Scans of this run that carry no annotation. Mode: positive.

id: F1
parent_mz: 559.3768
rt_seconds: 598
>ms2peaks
124.0891  6 / 209.1279  9 / 311.2952  7 / 338.1805  6 / 374.1039  6 / 515.3126  6 /
516.3203  8 / 531.3686  7 / 556.3641  11 / 556.5439  7 / 557.3805  9 / 557.7377  7 /
557.8151  6 / 559.3845  100

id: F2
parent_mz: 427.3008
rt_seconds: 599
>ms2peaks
90.9752  16 / 167.0657  4 / 220.1725  5 / 247.2467  3 / 300.2414  5 / 336.3105  5 /
337.2257  4 / 353.2183  3 / 356.1847  4 / 356.3196  4 / 425.1832  6 / 425.2799  4 /
427.3016  100

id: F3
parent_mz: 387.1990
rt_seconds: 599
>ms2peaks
87.0383  7 / 218.9196  4 / 259.0830  6 / 283.1499  7 / 296.3331  8 / 306.0850  5 /
340.3464  5 / 341.1932  34 / 341.2440  5 / 345.1772  4 / 351.2700  4 / 385.2543  36 /
385.2988  18 / 387.1964  100

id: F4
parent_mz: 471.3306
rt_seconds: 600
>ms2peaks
135.1187  5 / 145.0854  4 / 147.1156  5 / 207.2003  6 / 212.0357  7 / 278.7499  6 /
302.9645  6 / 332.1674  6 / 409.1850  5 / 433.4624  4 / 468.5328  9 / 469.2916  6 /
469.3655  11 / 471.3282  100

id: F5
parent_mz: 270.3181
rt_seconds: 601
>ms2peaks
97.0961  91 / 187.1076  85 / 226.2497  100 / 228.2361  82 / 250.9666  61 / 268.2666  67

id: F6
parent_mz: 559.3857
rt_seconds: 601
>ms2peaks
87.0482  6 / 183.0663  5 / 203.1301  5 / 209.1189  4 / 227.0719  4 / 394.9792  5 /
457.2773  7 / 484.2342  4 / 515.3115  12 / 516.3224  6 / 556.2017  6 / 557.3737  8 /
557.4854  4 / 559.3824  100

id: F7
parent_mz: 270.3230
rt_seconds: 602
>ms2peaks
200.0905  100 / 254.2452  67

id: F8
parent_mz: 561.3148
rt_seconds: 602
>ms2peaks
84.0442  5 / 158.0954  4 / 167.0611  5 / 243.1012  4 / 282.2769  15 / 310.2983  5 /
501.2920  4 / 515.3167  21 / 533.3434  5 / 541.2161  6 / 549.8373  4 / 558.4800  5 /
559.3804  100 / 559.5191  54

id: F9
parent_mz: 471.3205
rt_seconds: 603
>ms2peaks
177.1091  28 / 303.0837  23 / 388.9540  35 / 409.1534  24 / 452.3785  32 / 467.5240  23 /
468.4221  100 / 469.2093  32 / 469.3227  27 / 469.4146  34 / 469.5486  23

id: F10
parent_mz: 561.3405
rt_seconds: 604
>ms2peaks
262.2446  7 / 282.2815  7 / 284.9749  5 / 310.3041  10 / 390.3479  5 / 404.9870  6 /
414.9741  10 / 515.3211  18 / 544.5010  9 / 557.5714  6 / 559.3206  10 / 559.3770  100 /
559.5167  32 / 559.5633  8

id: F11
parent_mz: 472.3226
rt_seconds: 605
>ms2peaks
87.0468  43 / 192.0224  36 / 239.0328  23 / 251.0481  28 / 405.1953  21 / 429.0090  22 /
443.1104  38 / 469.3445  29 / 469.4246  30 / 472.3240  100

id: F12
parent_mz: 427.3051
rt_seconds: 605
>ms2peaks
90.9737  5 / 121.1014  5 / 169.1716  8 / 267.1508  5 / 277.0733  8 / 331.7747  8 /
339.9979  4 / 344.9666  5 / 371.1754  7 / 385.2122  7 / 410.9015  10 / 424.2326  8 /
425.4270  5 / 427.2989  100

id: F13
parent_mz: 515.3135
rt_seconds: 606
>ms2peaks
84.0890  22 / 147.0403  48 / 163.0126  23 / 177.1188  22 / 190.8973  27 / 246.2401  23 /
351.1127  28 / 406.7748  23 / 426.3923  22 / 469.3140  33 / 512.3780  25 / 512.5087  73 /
513.3931  100 / 513.5183  51

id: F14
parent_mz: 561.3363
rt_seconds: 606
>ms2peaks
93.0709  3 / 225.1060  4 / 247.1585  3 / 282.2799  9 / 285.1204  3 / 310.3163  4 /
469.3377  3 / 477.9991  4 / 485.4470  3 / 558.3466  3 / 558.5040  4 / 559.3815  60 /
559.5190  16 / 561.3289  100

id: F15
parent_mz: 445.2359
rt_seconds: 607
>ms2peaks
90.9767  6 / 123.0826  8 / 168.8987  8 / 205.0355  5 / 225.0322  7 / 229.0439  7 /
341.2039  7 / 358.2000  7 / 399.2389  5 / 400.1970  7 / 417.2588  5 / 443.3013  33 /
443.3362  42 / 445.2419  100

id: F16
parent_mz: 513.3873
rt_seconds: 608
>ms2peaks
147.0383  41 / 148.0471  31 / 272.9702  28 / 283.2602  35 / 321.3556  62 / 348.9258  42 /
420.3178  27 / 437.0216  29 / 443.0349  28 / 469.2417  41 / 488.4448  41 / 510.5024  35 /
511.4331  53 / 513.3950  100

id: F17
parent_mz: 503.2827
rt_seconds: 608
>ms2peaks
121.0126  6 / 146.9095  7 / 155.0658  6 / 215.1504  6 / 231.1586  5 / 281.2701  7 /
337.4175  7 / 437.9818  7 / 457.2823  10 / 458.2826  5 / 466.0046  5 / 477.8278  7 /
501.3388  24 / 503.2830  100

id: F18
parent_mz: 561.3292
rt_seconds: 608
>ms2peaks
124.0903  7 / 207.1303  5 / 211.0869  5 / 295.1992  7 / 301.2118  5 / 309.1372  6 /
310.3082  8 / 311.3172  6 / 416.9716  5 / 457.2729  11 / 457.3167  5 / 515.3182  14 /
559.3828  100 / 559.5202  43

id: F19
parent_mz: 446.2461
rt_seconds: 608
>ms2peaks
107.9656  46 / 179.0981  41 / 231.1804  43 / 336.7957  52 / 341.1837  44 / 343.2012  50 /
399.2395  61 / 411.2071  54 / 417.2414  57 / 429.2919  56 / 443.2984  85 / 443.3308  100 /
444.2909  83 / 444.3332  61

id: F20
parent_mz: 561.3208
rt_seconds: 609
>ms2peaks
328.8607  7 / 399.2457  5 / 457.2844  8 / 469.3153  6 / 504.2592  5 / 515.3266  13 /
516.4384  5 / 517.3235  5 / 521.0273  5 / 558.5378  5 / 559.1237  5 / 559.3826  84 /
559.5206  36 / 561.3240  100

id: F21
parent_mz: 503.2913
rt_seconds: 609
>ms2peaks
165.9234  7 / 203.1470  7 / 233.1512  6 / 237.0721  6 / 248.1619  6 / 336.3734  9 /
350.9629  7 / 457.2793  16 / 475.2932  7 / 486.3381  7 / 500.2861  8 / 500.8978  9 /
501.3456  15 / 503.2850  100

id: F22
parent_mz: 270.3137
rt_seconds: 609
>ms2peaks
127.1493  6 / 175.0979  10 / 209.2307  8 / 259.1259  6 / 268.2671  6 / 270.3172  100

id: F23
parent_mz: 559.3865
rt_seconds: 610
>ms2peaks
87.0440  9 / 214.7647  5 / 215.1619  5 / 284.0187  4 / 310.2991  4 / 358.1884  6 /
369.2209  4 / 513.3089  4 / 515.3181  10 / 556.4102  6 / 556.5320  10 / 557.3845  5 /
557.5314  5 / 559.3807  100

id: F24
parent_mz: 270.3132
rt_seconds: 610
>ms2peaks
85.1004  11 / 138.0942  5 / 171.0760  5 / 186.2208  4 / 230.1433  4 / 270.3152  100

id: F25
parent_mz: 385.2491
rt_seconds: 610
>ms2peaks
150.1400  17 / 174.9300  12 / 175.9564  14 / 184.8865  19 / 318.1443  19 / 330.6833  43 /
339.3403  28 / 341.1854  43 / 343.2222  18 / 382.4370  25 / 383.2364  22 / 383.2792  100

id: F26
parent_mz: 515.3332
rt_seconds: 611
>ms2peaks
256.2582  42 / 273.2041  40 / 319.9983  42 / 346.9886  50 / 412.2798  44 / 426.3231  54 /
457.2693  56 / 469.3095  100 / 477.0076  42 / 479.3202  40 / 498.3593  56 / 512.3145  65 /
512.4490  73 / 513.3845  50

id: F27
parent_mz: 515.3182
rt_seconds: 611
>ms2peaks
150.9299  90 / 256.2584  95 / 295.7306  92 / 327.1999  59 / 357.1298  54 / 369.2263  51 /
387.2389  59 / 427.2599  51 / 435.3869  59 / 484.6593  67 / 499.5110  100 / 503.1096  62 /
512.1985  64 / 513.3420  92

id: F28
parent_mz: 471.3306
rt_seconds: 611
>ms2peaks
90.9732  8 / 125.0957  7 / 140.0720  7 / 162.9975  6 / 226.9559  8 / 313.2938  6 /
318.7951  9 / 411.2104  8 / 428.9870  14 / 467.8195  6 / 468.4015  7 / 468.5563  12 /
469.2401  9 / 471.3296  100

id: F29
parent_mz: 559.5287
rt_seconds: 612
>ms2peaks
99.0791  36 / 117.0903  45 / 250.2237  41 / 283.1854  41 / 411.2660  47 / 437.2102  41 /
457.2730  73 / 463.2007  73 / 469.2593  39 / 512.9813  41 / 515.3146  100 / 556.5380  50 /
557.3707  45 / 557.5020  51

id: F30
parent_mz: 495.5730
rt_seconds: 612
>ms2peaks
90.9767  23 / 187.0345  14 / 203.1311  20 / 253.1413  16 / 270.0055  18 / 319.2184  21 /
319.7969  17 / 343.1870  20 / 376.2300  20 / 377.3366  19 / 435.3790  14 / 453.3282  26 /
493.2217  61 / 495.5764  100

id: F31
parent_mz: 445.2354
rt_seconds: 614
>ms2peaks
107.9684  5 / 135.0781  2 / 256.1226  3 / 260.8813  3 / 273.1066  3 / 353.2236  3 /
357.1946  3 / 358.9302  3 / 394.9840  3 / 399.0787  4 / 399.1232  2 / 399.2313  12 /
443.3315  30 / 445.2413  100

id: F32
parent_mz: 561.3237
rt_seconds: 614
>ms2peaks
87.0421  5 / 123.1159  4 / 125.0672  5 / 157.0884  8 / 282.2763  12 / 310.3159  12 /
400.2436  5 / 411.2708  5 / 417.3690  4 / 515.3186  10 / 558.5432  7 / 559.3773  74 /
559.5143  21 / 561.3259  100

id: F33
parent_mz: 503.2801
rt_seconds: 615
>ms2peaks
90.9759  4 / 171.0105  5 / 178.1203  4 / 256.3029  4 / 282.1337  6 / 315.7999  4 /
399.2180  6 / 401.1987  6 / 457.2816  11 / 501.1828  6 / 501.2982  4 / 501.3336  6 /
501.3766  14 / 503.2829  100

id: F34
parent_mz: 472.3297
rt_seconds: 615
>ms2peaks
80.9496  14 / 205.1196  14 / 246.8081  17 / 251.0465  15 / 296.0142  27 / 337.2556  13 /
413.0191  14 / 427.2532  25 / 430.9674  21 / 433.0061  13 / 469.2300  13 / 470.4024  23 /
470.4693  21 / 472.3357  100

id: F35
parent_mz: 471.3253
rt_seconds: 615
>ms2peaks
87.0436  4 / 121.0989  4 / 123.1174  5 / 149.1341  4 / 161.1319  8 / 182.1182  4 /
255.9939  7 / 304.9857  4 / 326.7003  5 / 425.2969  7 / 431.9790  4 / 468.4266  6 /
469.1056  4 / 471.3315  100

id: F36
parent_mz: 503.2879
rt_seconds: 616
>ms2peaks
132.9972  4 / 322.9899  5 / 354.7033  4 / 357.1960  4 / 390.1804  4 / 418.9926  4 /
437.1856  5 / 443.3043  4 / 457.2825  7 / 458.2911  4 / 460.3019  4 / 466.3946  6 /
501.3469  14 / 503.2847  100

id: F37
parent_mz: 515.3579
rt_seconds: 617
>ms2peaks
87.0436  6 / 190.8988  5 / 199.0900  4 / 252.8719  4 / 461.2394  4 / 469.3079  6 /
470.3320  4 / 473.0071  4 / 505.5092  5 / 512.4323  5 / 512.5073  4 / 513.2597  4 /
513.3835  5 / 515.3569  100

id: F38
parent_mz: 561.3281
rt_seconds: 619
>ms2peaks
161.1321  4 / 255.2361  5 / 283.2832  5 / 310.3082  7 / 349.2646  4 / 457.2740  4 /
513.2961  6 / 515.3170  8 / 516.3300  10 / 558.6965  4 / 558.8230  4 / 559.3810  100 /
559.5181  32 / 561.3226  97

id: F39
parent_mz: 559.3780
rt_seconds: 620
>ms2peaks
87.0422  13 / 117.0891  5 / 165.0137  5 / 177.1292  5 / 277.1880  5 / 311.2859  5 /
515.3187  19 / 547.9703  5 / 556.3676  8 / 556.5333  9 / 557.3673  7 / 557.4574  5 /
557.5588  7 / 559.3854  100

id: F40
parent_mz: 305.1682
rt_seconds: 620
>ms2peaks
80.9469  39 / 237.9175  100 / 242.0204  59 / 271.1126  68 / 303.1128  66

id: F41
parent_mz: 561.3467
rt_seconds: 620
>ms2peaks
209.1147  5 / 282.2762  12 / 330.8494  5 / 341.1587  5 / 375.0979  6 / 422.1386  5 /
438.9987  5 / 497.2279  5 / 512.5134  5 / 515.3214  13 / 534.3309  5 / 559.3820  100 /
559.5146  57 / 559.5983  6

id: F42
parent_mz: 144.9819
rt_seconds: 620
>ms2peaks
117.9757  3 / 118.9436  3 / 121.9649  100 / 131.9585  21 / 132.9650  3 / 144.9815  33

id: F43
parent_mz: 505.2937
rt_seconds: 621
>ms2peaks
87.0539  6 / 168.0781  8 / 255.2346  6 / 372.0901  5 / 399.2371  8 / 436.9075  5 /
439.2424  6 / 446.0875  7 / 457.2701  9 / 458.2821  16 / 461.2625  5 / 501.3389  6 /
503.2366  7 / 503.2797  100

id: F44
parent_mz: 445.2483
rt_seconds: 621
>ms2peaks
90.9712  3 / 101.0945  4 / 111.0750  3 / 165.0851  4 / 226.1187  8 / 282.2722  4 /
341.2113  6 / 356.1243  3 / 360.9524  4 / 390.2081  5 / 399.2370  14 / 443.2995  25 /
443.3345  15 / 445.2430  100

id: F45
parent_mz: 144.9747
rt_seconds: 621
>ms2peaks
121.9650  100 / 123.9626  19 / 131.9605  16

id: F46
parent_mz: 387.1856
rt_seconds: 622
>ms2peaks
86.0942  24 / 97.0988  30 / 124.0791  26 / 143.0838  23 / 215.0836  27 / 219.0751  32 /
283.0231  17 / 328.2047  17 / 339.3427  26 / 341.1957  89 / 355.2441  36 / 367.1046  21 /
384.2537  16 / 385.2527  100

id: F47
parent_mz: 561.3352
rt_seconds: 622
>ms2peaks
241.1370  4 / 282.2759  12 / 299.3100  4 / 321.1647  6 / 416.2349  5 / 437.1971  5 /
459.2915  4 / 497.2831  4 / 515.3251  6 / 534.3325  5 / 551.8818  4 / 559.3328  5 /
559.3815  100 / 559.5141  57

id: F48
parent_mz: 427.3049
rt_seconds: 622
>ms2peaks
90.9757  17 / 166.9954  7 / 258.8911  8 / 259.8869  7 / 305.1696  7 / 325.1245  7 /
327.1144  9 / 356.8158  6 / 380.2628  6 / 398.3809  8 / 402.8549  8 / 424.3024  8 /
425.2200  6 / 427.3008  100

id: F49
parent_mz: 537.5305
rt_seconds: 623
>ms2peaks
118.8364  15 / 127.1447  8 / 137.1006  10 / 205.0275  8 / 242.2872  11 / 274.7981  10 /
281.2916  22 / 282.2778  100 / 283.2833  18 / 299.3051  41 / 437.9397  10 / 479.1832  10 /
522.5352  10 / 537.5378  31

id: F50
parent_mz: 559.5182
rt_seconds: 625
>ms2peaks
203.1232  1 / 226.9541  2 / 288.1523  1 / 311.3085  2 / 424.5031  1 / 458.2908  1 /
493.8362  1 / 512.9919  1 / 515.3191  1 / 519.0173  1 / 556.3705  2 / 557.3400  1 /
557.3813  2 / 559.5188  100

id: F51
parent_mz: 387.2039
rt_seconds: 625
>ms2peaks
80.9508  16 / 121.0739  20 / 181.0085  13 / 209.1597  30 / 225.0825  14 / 283.1416  11 /
317.2009  11 / 341.1821  22 / 342.2037  14 / 343.1682  10 / 385.2581  100 / 385.2962  29

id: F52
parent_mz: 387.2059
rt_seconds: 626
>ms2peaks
100.0791  22 / 175.1282  14 / 250.9780  14 / 261.1312  38 / 283.1645  17 / 295.1860  17 /
299.1462  14 / 339.3498  17 / 341.1936  100 / 343.2045  17 / 357.0780  30 / 385.2152  38 /
385.2558  80 / 385.2865  46

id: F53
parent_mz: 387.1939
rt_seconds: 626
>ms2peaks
177.1161  6 / 220.9771  4 / 243.0773  5 / 266.9835  3 / 293.2006  4 / 341.1945  14 /
342.1832  3 / 343.1411  5 / 385.2557  29 / 387.1976  100

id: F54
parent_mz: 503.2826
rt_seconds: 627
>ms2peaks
215.1290  5 / 298.9690  4 / 301.0147  4 / 316.2714  7 / 411.2658  4 / 457.2745  9 /
458.2026  6 / 458.2739  7 / 463.8060  6 / 500.6696  3 / 501.3072  11 / 501.3413  12 /
501.3793  12 / 503.2807  100

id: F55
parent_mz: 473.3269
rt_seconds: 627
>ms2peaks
116.9913  6 / 193.1157  12 / 255.1006  8 / 277.2528  5 / 288.9858  8 / 309.8151  5 /
331.2022  9 / 339.1788  7 / 422.6501  5 / 431.1348  5 / 457.2755  6 / 466.7365  5 /
471.2653  13 / 471.3282  100

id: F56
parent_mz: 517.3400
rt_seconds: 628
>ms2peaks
140.9756  4 / 175.0955  5 / 311.1370  6 / 415.2346  3 / 450.2014  4 / 469.3069  7 /
479.3371  9 / 505.4704  3 / 514.3163  4 / 514.5142  4 / 515.0944  3 / 515.2162  5 /
515.3562  100 / 517.3369  40

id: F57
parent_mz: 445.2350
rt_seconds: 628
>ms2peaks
81.0701  5 / 131.0707  4 / 139.0735  5 / 181.1551  4 / 211.9970  3 / 229.9518  5 /
259.1062  4 / 341.1933  6 / 353.2410  4 / 399.2368  9 / 443.2329  4 / 443.2600  4 /
443.2962  22 / 445.2405  100

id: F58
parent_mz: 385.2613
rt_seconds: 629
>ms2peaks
102.8554  29 / 129.0732  19 / 195.0641  25 / 247.0288  33 / 316.9949  32 / 335.9281  34 /
341.1910  41 / 365.2169  16 / 382.8863  20 / 383.1819  26 / 383.2712  100 / 385.2587  92

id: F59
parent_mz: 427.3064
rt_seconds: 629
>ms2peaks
245.2052  6 / 257.0519  5 / 258.8855  8 / 261.1140  6 / 276.9006  8 / 279.1333  8 /
339.1020  8 / 343.2318  8 / 365.3977  11 / 406.7545  11 / 425.3648  6 / 425.4144  6 /
427.3025  100

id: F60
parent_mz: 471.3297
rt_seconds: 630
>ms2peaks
133.0854  4 / 139.1139  4 / 179.1002  4 / 233.0518  4 / 268.8244  4 / 302.9732  5 /
311.3004  5 / 397.2172  4 / 468.2612  4 / 468.4160  4 / 468.5124  5 / 469.3117  4 /
469.4206  9 / 471.3289  100

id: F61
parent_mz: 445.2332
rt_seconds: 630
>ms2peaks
159.1106  6 / 167.0407  5 / 175.9858  4 / 177.1114  6 / 178.0833  4 / 184.0704  6 /
299.1463  5 / 303.1552  7 / 320.2565  6 / 375.1907  6 / 399.2309  12 / 443.3033  16 /
443.3384  29 / 445.2395  100

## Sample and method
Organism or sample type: Homo sapiens
Instrument: maXis impact HD
Preparation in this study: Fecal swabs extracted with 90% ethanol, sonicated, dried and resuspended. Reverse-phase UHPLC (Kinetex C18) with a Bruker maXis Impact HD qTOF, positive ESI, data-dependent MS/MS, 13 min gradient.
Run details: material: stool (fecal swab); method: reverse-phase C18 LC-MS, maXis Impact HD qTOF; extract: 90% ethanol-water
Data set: American Gut Phase 1 - Metabolomics
